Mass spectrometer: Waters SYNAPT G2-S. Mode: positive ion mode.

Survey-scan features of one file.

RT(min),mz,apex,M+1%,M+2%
4.74,201.149,9.6e2,-,-
4.74,192.048,7.6e2,-,-
4.74,165.128,7.2e2,-,-
4.74,425.149,6.0e2,-,-
4.74,236.127,4.7e2,-,-
4.74,420.165,4.6e2,-,-
4.74,244.092,4.3e2,-,-
4.74,319.151,3.6e2,-,-
4.74,400.270,3.6e2,-,-
4.76,314.140,6.2e2,-,-
4.76,415.127,3.8e2,-,-
4.76,864.063,3.7e2,-,-
4.78,768.615,4.7e2,-,-
4.79,323.183,1.8e3,-,-
4.79,287.055,1.4e3,-,-
4.79,239.059,1.4e3,-,-
4.79,285.112,9.6e2,-,-
4.79,439.162,6.0e2,-,-
4.79,299.092,5.9e2,-,-
4.79,253.155,5.4e2,-,-
4.79,413.265,4.6e2,-,-
4.79,245.077,3.9e2,-,-
4.81,327.122,2.6e3,-,-
4.81,397.126,1.1e3,-,-
4.81,223.094,8.3e2,-,-
4.81,249.147,8.2e2,-,-
4.81,345.134,5.3e2,-,-
4.83,263.163,3.5e2,-,-
4.84,437.104,7.0e2,-,-
4.84,269.136,3.7e2,-,-
4.84,396.237,3.7e2,-,-
4.87,267.157,1.5e3,-,-
4.87,149.060,1.2e3,-,-
4.87,345.188,6.4e2,-,-
4.87,345.157,4.2e2,-,-
4.87,175.112,3.5e2,-,-
4.91,286.202,8.8e2,-,-
4.91,482.165,5.7e2,-,-
4.91,177.127,4.7e2,-,-
4.91,193.122,3.5e2,-,-
4.92,289.107,5.5e2,-,-
4.92,205.123,5.1e2,-,-
4.92,223.134,3.3e2,-,-
4.92,253.143,3.2e2,-,-
4.94,475.123,1.4e3,-,-
4.94,233.118,8.8e2,-,-
4.94,144.993,6.2e2,-,-
4.94,309.131,6.0e2,-,-
4.94,333.133,3.8e2,-,-
4.94,221.117,3.4e2,-,-
4.96,473.231,2.0e3,24,-
4.96,299.091,1.3e3,-,-
4.96,362.163,8.5e2,-,-
4.96,141.959,3.3e2,-,-
4.98,417.156,1.9e3,-,-
4.98,433.130,4.5e2,-,-
4.98,288.090,4.3e2,-,-
4.98,137.060,3.2e2,-,-
4.99,463.184,6.3e3,22,-
4.99,164.108,2.8e3,11,-
4.99,441.202,1.3e3,-,-
4.99,344.153,1.3e3,-,-
4.99,479.157,1.1e3,-,-
4.99,182.118,9.9e2,-,-
4.99,384.145,5.6e2,-,-
4.99,179.108,4.9e2,-,-
4.99,367.012,4.4e2,-,-
4.99,987.496,3.5e2,-,-
5.01,153.055,3.0e3,-,-
5.01,150.092,2.4e3,-,-
5.01,232.095,2.2e3,-,-
5.01,194.118,1.1e3,-,-
5.01,221.154,4.3e2,-,-
5.01,149.097,4.1e2,-,-
5.01,388.178,3.3e2,-,-
5.03,411.162,5.5e3,23,-
5.03,209.118,3.8e3,-,-
5.03,251.162,3.2e3,23,-
5.03,107.050,1.4e3,-,-
5.03,427.135,1.2e3,-,-
5.03,191.107,9.8e2,-,-
5.03,259.081,8.2e2,-,-
5.03,113.964,5.6e2,-,-
5.03,400.113,3.7e2,-,-
5.04,440.249,6.1e3,-,-
5.04,295.103,2.3e3,-,-
5.04,461.178,1.9e3,-,-
5.04,125.097,1.2e3,-,-
5.04,303.161,7.5e2,-,-
5.06,222.111,8.7e2,-,-
5.10,433.174,2.3e3,-,-
5.10,267.157,1.0e3,-,-
5.14,225.110,5.4e3,-,-
5.14,241.075,3.5e3,-,-
5.60,351.017,4.7e3,-,-
5.85,1098.899,6.7e3,-,-
5.85,1037.962,5.8e3,-,-
5.87,981.852,6.2e3,-,-
5.87,1109.194,4.4e3,-,-
5.88,1045.961,6.8e3,-,-
5.88,984.016,6.5e3,-,-
5.88,1103.723,4.7e3,-,-
5.90,1107.252,5.0e3,-,-
5.90,1103.838,4.6e3,-,-
6.23,985.539,5.1e3,-,-
6.34,1101.313,3.0e3,-,-
6.39,1101.605,6.0e3,-,-
6.39,1169.394,5.2e3,-,-
6.40,237.149,6.9e3,-,-
6.40,480.278,3.3e3,-,-
6.40,516.299,2.4e3,-,-
6.44,1040.341,4.6e3,-,-
6.46,1170.268,2.3e3,-,-
6.48,1100.660,6.6e3,-,-
6.48,1097.546,2.0e3,-,-
6.48,1036.845,1.9e3,-,-
6.50,1100.539,3.0e3,-,-
6.50,1039.564,1.9e3,-,-
6.50,1036.965,1.8e3,-,-
6.50,1040.291,1.5e3,-,-
6.50,1101.833,1.4e3,-,-
6.50,1098.069,1.1e3,-,-
6.54,1097.719,2.6e3,-,-
6.54,1097.897,1.3e3,-,-
6.57,1101.659,6.3e3,-,-
6.57,1166.131,4.2e3,-,-
6.57,1169.330,3.1e3,-,-
6.59,1168.896,5.0e3,-,-
6.59,1100.711,1.9e3,-,-
6.59,1100.423,1.7e3,-,-
6.60,1039.342,5.9e3,-,-
6.60,985.434,1.3e3,-,-
6.62,1040.452,4.4e3,-,-
6.62,985.589,1.8e3,-,-
6.64,287.092,2.2e3,-,-
6.64,1097.839,1.6e3,-,-
6.66,1100.482,2.3e3,-,-
6.66,1040.511,1.4e3,-,-
6.67,1170.061,6.1e3,-,-
6.67,1169.199,5.7e3,-,-
6.67,985.541,9.8e2,-,-
6.71,219.137,2.0e3,-,-
6.71,1040.289,1.8e3,-,-
6.71,1100.836,1.1e3,-,-
6.71,1101.134,1.1e3,-,-
6.72,1181.705,1.5e3,-,-
6.75,1166.266,6.4e3,-,-
6.75,1170.398,6.3e3,-,-
6.75,1170.084,5.9e3,-,-
6.75,1181.645,3.8e3,-,-
6.75,1097.661,1.7e3,-,-
6.75,1112.492,1.7e3,-,-
6.75,1100.646,1.4e3,-,-
6.75,1040.570,1.3e3,-,-
6.75,1040.339,1.1e3,-,-
6.75,1112.435,1.0e3,-,-
6.75,1112.081,8.6e2,-,-
6.77,1036.681,1.5e3,-,-
6.77,1101.836,1.4e3,-,-
6.77,984.750,1.3e3,-,-
6.79,353.230,2.6e3,-,-
6.80,1169.318,6.4e3,96,-
6.80,1170.146,5.1e3,-,-
6.80,237.149,2.0e3,-,-
6.82,1036.846,1.5e3,-,-
6.82,332.153,1.0e3,-,-
6.84,1170.448,6.7e3,-,-
6.86,1112.312,8.4e2,-,-
6.86,1037.124,6.7e2,-,-
6.87,1170.464,1.6e3,-,-
6.87,1166.452,1.2e3,-,-
6.87,352.246,1.2e3,-,-
6.89,1039.674,9.4e2,-,-
6.91,1101.489,5.6e3,-,-
6.91,1169.131,1.3e3,-,-
6.91,1050.692,9.7e2,-,-
6.91,1181.966,6.8e2,-,-
6.92,1101.365,4.0e3,-,-
6.94,1166.201,7.5e2,-,-
6.94,1039.572,7.5e2,-,-
6.96,1097.656,7.0e2,-,-
6.98,1180.838,6.9e2,-,-
6.98,982.164,6.1e2,-,-
6.99,221.152,2.7e3,-,-
6.99,1170.329,1.8e3,-,-
6.99,1112.373,1.4e3,-,-
6.99,1097.718,8.7e2,-,-
7.02,1169.205,6.2e3,-,-
7.02,1170.575,6.2e3,-,-
7.02,1170.507,5.9e3,-,-
7.02,352.246,1.8e3,-,-
7.02,1170.255,1.4e3,-,-
7.02,275.201,5.8e2,-,-
7.02,1040.737,5.2e2,-,-
7.04,464.282,2.4e3,43,-
7.04,1170.072,8.3e2,-,-
7.04,1112.437,6.9e2,-,-
7.06,1169.008,1.0e3,-,-
7.06,959.461,4.5e2,-,-
7.07,1097.781,8.4e2,-,-
